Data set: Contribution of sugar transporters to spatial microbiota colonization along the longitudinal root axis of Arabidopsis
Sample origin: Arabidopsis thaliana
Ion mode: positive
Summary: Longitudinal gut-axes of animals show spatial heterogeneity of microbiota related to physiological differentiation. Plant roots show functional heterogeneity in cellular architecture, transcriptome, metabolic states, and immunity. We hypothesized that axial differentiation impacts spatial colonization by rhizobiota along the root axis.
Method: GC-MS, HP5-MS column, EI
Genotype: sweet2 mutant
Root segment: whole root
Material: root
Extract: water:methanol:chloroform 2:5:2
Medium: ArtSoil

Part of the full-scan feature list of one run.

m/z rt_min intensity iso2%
204.0 8.18 4.0e3 -
157.0 8.18 2.9e3 -
101.0 8.18 2.7e3 -
116.0 8.18 2.2e3 -
100.0 8.19 1.0e4 -
132.0 8.19 6.4e3 -
174.0 8.19 4.4e3 -
64.0 8.19 3.8e3 -
96.0 8.20 2.4e3 -
209.0 8.21 2.3e3 -
221.0 8.22 3.2e3 -
85.0 8.23 3.9e3 -
144.0 8.25 2.5e3 -
248.1 8.26 6.2e3 12
152.0 8.27 2.8e3 -
104.0 8.27 2.3e3 -
103.0 8.27 1.2e4 -
101.0 8.27 8.5e3 -
88.0 8.27 4.5e3 -
61.0 8.27 3.6e3 -
145.0 8.27 2.9e3 -
90.0 8.27 2.7e3 -
205.1 8.27 2.4e3 -
191.0 8.28 4.8e3 -
89.0 8.28 4.2e3 -
115.0 8.28 3.5e3 -
95.0 8.28 2.8e3 -
100.0 8.28 6.7e3 -
85.1 8.29 3.7e3 -
194.0 8.32 8.2e3 -
181.0 8.32 5.4e3 -
89.6 8.32 2.8e3 -
193.0 8.32 2.5e3 -
228.0 8.32 2.6e3 -
211.0 8.33 3.3e3 10
227.0 8.33 2.7e3 -
242.0 8.33 2.3e3 -
225.0 8.33 2.3e3 -
336.0 8.33 1.1e4 11
241.0 8.33 5.5e3 -
71.1 8.35 6.2e3 -
113.0 8.35 2.2e3 -
117.0 8.36 6.0e3 -
144.0 8.36 2.2e3 -
217.0 8.37 3.0e3 -
159.0 8.42 3.1e3 -
91.0 8.42 1.0e4 -
65.0 8.42 7.4e3 -
80.0 8.42 6.4e3 -
115.0 8.42 5.9e3 -
119.0 8.42 4.7e3 -
105.0 8.42 4.6e3 -
128.0 8.42 3.8e3 -
64.1 8.42 3.7e3 -
145.1 8.42 2.7e3 -
100.0 8.44 4.8e3 -
113.1 8.44 3.8e3 -
114.0 8.44 2.3e3 -
132.0 8.44 1.3e4 -
116.0 8.44 1.1e4 -
144.0 8.44 2.2e3 -
158.0 8.44 2.2e3 -
146.1 8.45 3.3e3 -
85.1 8.45 1.1e4 -
71.1 8.45 7.7e3 -
84.1 8.45 3.2e3 -
99.0 8.45 3.1e3 -
141.1 8.45 2.5e3 -
67.0 8.46 2.7e3 -
117.0 8.46 2.1e4 -
129.0 8.46 5.9e3 -
145.0 8.46 3.8e3 -
61.0 8.46 2.4e3 -
228.0 8.48 7.7e3 -
229.0 8.48 2.7e3 9
98.1 8.49 3.2e3 -
125.0 8.49 3.0e3 -
70.0 8.49 4.1e3 -
211.0 8.50 2.2e3 -
171.1 8.50 5.4e3 -
186.0 8.52 4.8e3 10
115.0 8.56 6.3e3 -
172.0 8.57 1.3e4 -
116.0 8.57 5.9e3 -
135.0 8.57 4.0e3 -
129.0 8.57 2.3e3 -
190.0 8.57 2.2e3 -
114.1 8.57 1.6e4 -
117.0 8.57 1.0e4 -
188.0 8.57 8.6e3 -
132.0 8.57 7.3e3 -
103.0 8.57 5.3e3 -
158.0 8.57 5.2e3 -
119.0 8.57 4.3e3 -
144.0 8.57 3.7e3 -
204.0 8.57 2.3e3 -
189.0 8.57 3.5e3 -
89.0 8.57 3.4e3 -
113.0 8.57 2.5e3 -
259.0 8.58 4.7e3 -
128.0 8.58 3.3e3 -
180.0 8.58 3.4e3 -
232.1 8.62 4.5e3 -
100.0 8.62 3.6e3 -
260.1 8.62 2.2e3 -
71.1 8.64 2.1e4 -
84.1 8.64 5.9e3 -
173.1 8.64 5.4e3 -
99.1 8.64 5.0e3 -
156.1 8.64 4.6e3 -
128.0 8.64 4.5e3 -
155.1 8.64 2.9e3 -
85.1 8.64 1.7e4 -
112.0 8.64 2.3e3 -
129.0 8.65 1.6e4 -
97.0 8.65 2.8e3 -
171.0 8.65 2.2e3 -
203.0 8.65 1.6e4 -
101.0 8.65 1.1e4 -
126.0 8.65 8.6e3 -
217.1 8.65 7.0e3 -
293.1 8.65 5.5e3 -
373.1 8.65 5.4e3 23
61.0 8.65 2.1e4 15
87.0 8.65 2.0e4 -
116.0 8.65 1.7e4 -
104.0 8.65 1.5e4 -
89.0 8.65 1.4e4 -
175.0 8.65 1.2e4 -
106.0 8.65 6.6e3 -
88.0 8.65 3.8e3 -
252.0 8.65 3.4e3 -
92.0 8.65 2.7e3 -
295.1 8.65 2.7e3 -
197.0 8.66 1.9e4 -
107.0 8.66 1.8e4 22
178.0 8.66 1.7e4 -
145.0 8.66 1.6e4 -
239.0 8.66 1.5e4 -
120.0 8.66 1.3e4 -
297.1 8.66 1.1e4 -
176.0 8.66 9.5e3 -
113.0 8.66 9.4e3 -
90.9 8.66 8.0e3 -
102.0 8.66 7.6e3 -
161.0 8.66 7.5e3 -
164.0 8.66 6.6e3 -
89.8 8.66 6.2e3 -
241.0 8.66 4.9e3 -
237.0 8.66 4.8e3 -
388.1 8.66 4.0e3 11
143.0 8.66 3.9e3 -
83.0 8.66 3.1e3 -
161.9 8.66 2.6e3 -
98.0 8.66 2.3e3 -
359.0 8.66 2.1e3 -
70.0 8.66 9.7e3 -
387.1 8.66 8.6e3 -
93.0 8.66 3.9e3 -
96.0 8.66 3.2e3 -
312.1 8.66 2.2e3 -
95.0 8.66 2.1e3 -
311.0 8.66 2.4e3 -
224.1 8.70 3.2e3 -
238.0 8.70 2.2e3 -
254.0 8.70 2.8e3 -
144.1 8.71 4.0e3 -
146.1 8.71 1.2e4 -
85.1 8.73 4.5e3 -
116.0 8.73 4.2e3 -
173.0 8.73 1.5e4 -
129.0 8.73 7.1e3 -
101.0 8.73 6.6e3 -
71.0 8.73 5.0e3 -
136.9 8.75 3.4e3 26
181.0 8.75 1.3e4 -
155.0 8.75 9.3e3 -
171.0 8.75 9.3e3 -
163.0 8.75 4.2e3 -
143.0 8.75 2.4e3 -
83.0 8.78 2.4e3 -
211.1 8.78 4.9e3 -
68.0 8.78 3.4e3 -
71.1 8.79 4.4e3 -
183.0 8.79 1.5e4 -
341.0 8.80 3.4e3 26
231.1 8.81 4.9e3 14
136.0 8.83 1.2e4 5
106.0 8.83 8.3e3 -
129.0 8.86 3.0e3 -
173.0 8.86 2.8e3 -
117.1 8.86 1.3e4 -
219.1 8.86 8.2e3 -
132.0 8.86 4.0e3 -
220.0 8.86 2.6e3 -
218.1 8.87 1.5e4 -
146.1 8.87 6.1e3 -
100.0 8.87 5.4e3 -
232.1 8.87 3.4e3 -
85.1 8.88 3.2e3 -
